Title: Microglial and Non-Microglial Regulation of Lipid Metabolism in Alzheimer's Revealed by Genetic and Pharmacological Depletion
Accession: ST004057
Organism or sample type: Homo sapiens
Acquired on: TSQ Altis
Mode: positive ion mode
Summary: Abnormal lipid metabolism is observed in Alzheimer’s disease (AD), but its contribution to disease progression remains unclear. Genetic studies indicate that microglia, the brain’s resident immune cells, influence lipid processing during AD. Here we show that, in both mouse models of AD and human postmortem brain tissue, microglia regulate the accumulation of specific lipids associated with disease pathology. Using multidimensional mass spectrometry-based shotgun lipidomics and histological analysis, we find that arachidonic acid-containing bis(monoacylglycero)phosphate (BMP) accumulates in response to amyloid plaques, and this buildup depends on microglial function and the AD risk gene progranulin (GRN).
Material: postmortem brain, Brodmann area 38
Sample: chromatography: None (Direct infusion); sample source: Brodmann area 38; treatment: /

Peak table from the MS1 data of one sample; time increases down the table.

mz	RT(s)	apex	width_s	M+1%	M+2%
980.5	333	2.2e5	20	85	-
890.9	333	2.2e5	17	-	-
646.8	333	2.2e5	10	-	-
979.5	333	2.1e5	10	-	-
824.3	333	2.8e5	10	-	-
686.7	333	2.6e5	18	-	-
600.9	333	2.6e5	12	-	-
615.5	333	2.4e5	32	-	-
622.8	333	2.4e5	23	-	-
672.2	333	2.1e5	17	-	-
869.6	333	2.1e5	44	-	-
873.6	333	2.1e5	30	-	-
966.6	334	2.0e5	44	-	-
674.5	335	3.5e5	13	-	-
719.6	335	2.9e5	9	-	-
762.9	335	2.8e5	6	-	-
715.5	335	2.7e5	281	-	-
621.0	335	2.6e5	6	-	-
717.3	335	2.2e5	30	-	-
877.5	335	2.2e5	19	-	-
690.0	335	2.1e5	17	-	-
934.4	335	2.0e5	10	-	-
644.9	336	3.2e5	7	-	-
852.6	336	3.1e5	32	-	-
829.5	336	2.7e5	30	-	-
668.2	336	2.4e5	17	-	-
857.6	336	2.3e5	51	-	-
904.5	336	2.1e5	16	-	-
667.0	337	2.6e5	31	-	-
883.9	337	2.6e5	14	85	-
927.6	337	2.2e5	26	-	-
724.9	337	4.0e5	12	-	-
691.6	337	3.3e5	285	-	-
772.0	337	3.1e5	11	-	-
658.8	337	2.7e5	30	-	-
649.2	337	2.5e5	41	-	-
732.9	337	2.4e5	10	-	-
671.2	337	2.4e5	18	-	-
626.9	337	2.3e5	19	-	-
613.0	337	2.1e5	10	-	-
